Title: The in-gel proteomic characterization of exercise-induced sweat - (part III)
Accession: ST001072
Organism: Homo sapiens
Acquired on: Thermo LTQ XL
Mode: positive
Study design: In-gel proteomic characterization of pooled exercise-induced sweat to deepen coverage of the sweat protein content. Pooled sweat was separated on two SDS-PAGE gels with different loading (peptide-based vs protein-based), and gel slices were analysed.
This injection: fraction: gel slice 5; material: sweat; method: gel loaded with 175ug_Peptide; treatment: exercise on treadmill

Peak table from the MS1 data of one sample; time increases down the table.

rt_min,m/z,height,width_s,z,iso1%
35.28,905.350,4.6e4,28,-,-
35.28,1018.435,3.3e4,28,-,-
36.04,798.375,2.1e5,27,1,32
36.04,669.332,1.6e5,27,1,25
36.04,788.452,1.1e5,27,1,25
36.04,901.536,1.0e5,27,1,46
36.04,1069.529,1.0e5,27,1,51
36.04,1041.534,7.0e4,27,1,47
36.04,869.449,6.8e4,27,1,31
36.04,897.443,6.6e4,27,1,42
36.04,770.380,6.3e4,27,-,-
36.04,1035.067,6.1e4,27,2,92
36.04,717.415,5.9e4,27,-,-
36.04,1168.597,5.7e4,27,-,-
36.04,1140.602,5.1e4,27,1,65
36.04,618.346,4.8e4,27,-,-
36.04,490.287,4.2e4,27,-,-
36.04,597.347,3.9e4,27,-,-
36.04,998.492,3.8e4,27,-,-
36.04,970.496,3.0e4,27,-,-
36.04,545.015,2.7e4,82,1,17
36.04,359.157,2.0e4,55,-,-
36.19,993.503,6.1e4,27,2,116
36.64,970.972,1.4e5,28,2,104
36.64,1120.565,6.8e4,37,1,51
36.64,1420.672,4.7e4,37,1,69
36.64,1548.731,4.2e4,28,1,57
36.64,848.403,3.4e4,55,2,88
36.64,1695.800,3.2e4,28,1,85
36.64,1291.629,2.8e4,55,-,-
36.64,393.214,2.5e4,28,-,-
36.64,904.945,1.9e4,90,-,-
37.11,1038.584,1.2e6,27,1,55
37.11,357.250,1.1e6,27,1,17
37.11,1198.615,8.2e5,27,1,61
37.11,470.188,5.8e5,36,1,19
37.11,569.257,4.2e5,27,1,22
37.11,805.927,3.7e5,36,2,95
37.11,630.219,3.3e5,27,-,-
37.11,399.151,3.1e5,27,1,14
37.11,413.240,2.9e5,27,-,-
37.11,729.288,2.7e5,36,-,-
37.11,470.334,2.6e5,27,-,-
37.11,385.245,2.6e5,36,1,20
37.11,367.234,2.3e5,36,1,18
37.11,1368.721,2.0e5,27,-,-
37.11,682.341,2.0e5,27,1,31
37.11,573.270,1.9e5,27,-,-
37.11,842.372,1.8e5,36,-,-
37.11,559.182,1.8e5,36,-,-
37.11,488.145,1.2e5,36,-,-
37.11,1610.849,1.2e5,36,-,-
37.11,816.919,1.1e5,36,-,-
37.11,941.531,7.9e4,36,-,-
37.11,442.194,7.8e4,45,-,-
37.11,545.275,7.4e4,36,-,-
37.11,541.262,6.6e4,36,-,-
37.11,371.157,6.4e4,27,-,-
37.11,640.440,5.3e4,45,-,-
37.11,373.136,5.1e4,36,-,-
37.11,1142.525,3.8e4,36,-,-
37.11,482.261,3.0e4,72,-,-
37.11,828.899,2.8e4,44,-,-
37.11,840.391,2.4e4,45,-,-
37.11,779.393,1.7e4,63,-,-
37.25,989.017,1.5e5,26,2,102
37.25,442.266,9.3e4,36,-,-
37.25,355.235,9.1e4,35,-,-
37.25,395.229,9.0e4,36,-,-
37.25,1422.773,6.6e4,36,1,68
37.25,513.303,4.3e4,44,-,-
37.25,357.177,4.1e4,45,-,-
37.25,742.441,4.0e4,36,-,-
37.25,642.890,3.8e4,36,-,-
37.25,664.370,3.6e4,36,-,-
37.25,931.462,2.8e4,63,-,-
37.25,383.229,2.6e4,54,-,-
37.25,412.256,2.3e4,53,-,-
37.25,953.590,2.1e4,53,-,-
37.25,464.251,1.8e4,36,-,-
37.25,519.795,1.7e4,45,-,-
37.25,1024.627,1.6e4,63,-,-
37.25,1012.020,1.4e4,35,-,-
37.39,961.967,6.0e4,63,-,-
37.39,1069.529,6.0e4,71,1,53
37.39,359.157,1.3e4,53,-,-
37.54,798.375,1.5e5,53,1,30
37.54,669.332,1.2e5,62,1,27
37.54,770.380,5.4e4,53,1,26
37.54,897.444,4.7e4,71,1,51
37.54,1041.534,3.8e4,62,-,-
37.54,869.449,3.8e4,53,1,53
37.54,893.342,3.4e4,27,-,-
37.54,1168.598,3.3e4,44,-,-
37.54,1140.603,2.8e4,71,1,44
37.54,944.495,2.8e4,27,3,178
37.54,597.347,2.7e4,80,-,-
37.54,390.145,2.0e4,72,-,-
37.54,1253.632,1.5e4,36,-,-
37.54,871.358,1.5e4,36,-,-
37.54,554.305,1.5e4,63,-,-
37.54,456.282,1.4e4,81,-,-
37.54,999.497,1.4e4,27,-,-
37.69,465.282,6.1e4,36,-,-
37.69,994.511,5.4e4,36,-,-
37.69,676.378,5.1e4,44,-,-
37.69,1142.598,4.7e4,27,-,-
37.69,437.287,4.5e4,62,-,-
37.69,1109.559,3.1e4,36,-,-
38.44,964.475,1.6e4,64,1,34
38.59,1385.206,2.3e4,36,-,-
38.59,658.256,2.3e4,36,-,-
38.59,1384.872,2.1e4,36,-,-
38.59,1377.211,2.0e4,36,3,243
38.59,1385.541,1.8e4,36,-,-
38.59,1207.580,1.8e4,73,-,-
38.59,1392.198,1.5e4,46,-,-
38.59,1392.868,1.3e4,36,-,-
38.74,512.198,2.6e5,55,1,21
38.74,1809.718,2.2e4,46,2,193
38.74,1328.859,1.6e4,46,3,165
38.74,1280.173,1.6e4,46,3,135
38.74,1664.670,1.3e4,46,-,-
39.05,366.140,4.2e5,64,1,15
39.05,657.235,1.9e5,64,1,27
39.05,1761.767,4.3e4,55,1,96
39.05,407.166,4.1e4,64,-,-
39.05,1615.709,3.1e4,73,1,81
39.05,388.038,2.9e4,64,-,-
39.05,528.192,2.8e4,64,-,-
39.05,698.262,2.5e4,55,1,24
39.05,495.182,2.3e4,46,-,-
39.05,1736.688,1.9e4,46,2,210
39.05,1554.121,1.4e4,46,2,177
39.05,1591.140,1.4e4,64,2,111
39.05,1328.048,1.3e4,37,-,-
39.21,389.182,1.7e4,281,-,-
39.21,1409.075,1.6e4,64,-,-
39.21,685.230,1.4e4,73,-,-
39.51,1254.700,2.9e6,27,1,71
39.51,1276.681,9.3e5,27,1,68
39.51,375.224,6.8e5,27,1,12
39.51,944.567,5.1e5,27,1,47
39.51,412.187,4.9e5,27,1,25
39.51,730.435,3.8e5,27,1,32
39.51,488.308,3.3e5,27,1,24
39.51,457.266,3.2e5,27,1,20
39.51,394.176,2.9e5,27,1,19
39.51,356.218,2.9e5,27,1,16
39.51,843.519,2.3e5,36,1,36
39.51,507.245,2.2e5,27,1,18
39.51,360.192,2.1e5,27,1,17
39.51,601.392,1.9e5,27,1,24
39.51,1292.647,1.5e5,27,1,66
39.51,797.514,1.4e5,27,1,39
39.51,1308.618,1.4e5,27,1,57
39.51,627.853,1.3e5,27,2,80
39.51,654.314,1.3e5,27,-,-
39.51,583.382,1.3e5,27,-,-
39.51,638.844,1.3e5,27,2,67
39.51,410.020,1.1e5,81,1,19
39.51,1330.598,1.0e5,27,1,49
39.51,479.265,9.9e4,27,-,-
39.51,1307.610,9.1e4,27,-,-
39.51,646.826,8.8e4,27,-,-
39.51,1107.628,8.7e4,27,1,72
39.51,570.350,8.5e4,27,-,-
39.51,966.549,8.5e4,35,1,47
39.51,1300.641,8.1e4,27,-,-
39.51,507.260,8.0e4,27,-,-
39.51,355.271,7.9e4,35,-,-
39.51,368.161,7.3e4,27,-,-
39.51,484.313,7.1e4,27,-,-
39.51,454.339,6.8e4,27,-,-
39.51,1279.664,6.6e4,27,-,-
39.51,636.303,6.4e4,27,-,-
39.51,620.329,6.4e4,27,-,-
39.51,1129.613,6.2e4,27,-,-
39.51,1298.664,6.1e4,27,1,76
39.51,696.466,6.0e4,27,-,-
39.51,767.398,6.0e4,27,-,-
39.51,525.271,5.6e4,27,-,-
39.51,1329.593,5.5e4,27,-,-
39.51,378.203,5.5e4,45,-,-
39.51,429.271,5.1e4,27,-,-
39.51,665.801,4.8e4,27,-,-
39.51,489.234,4.7e4,27,-,-
39.51,880.482,4.4e4,27,-,-
39.51,561.032,4.4e4,35,-,-
39.51,657.818,4.4e4,27,2,76
39.51,479.250,4.4e4,27,-,-
39.51,712.424,4.4e4,27,-,-
39.51,1008.578,3.7e4,27,-,-
39.51,658.806,3.7e4,27,-,-
39.51,660.826,3.5e4,27,-,-
39.51,919.491,3.0e4,35,-,-
39.51,1248.621,2.9e4,27,-,-
39.51,475.232,2.8e4,44,-,-
39.51,651.325,2.4e4,35,-,-
39.51,366.181,2.3e4,27,-,-
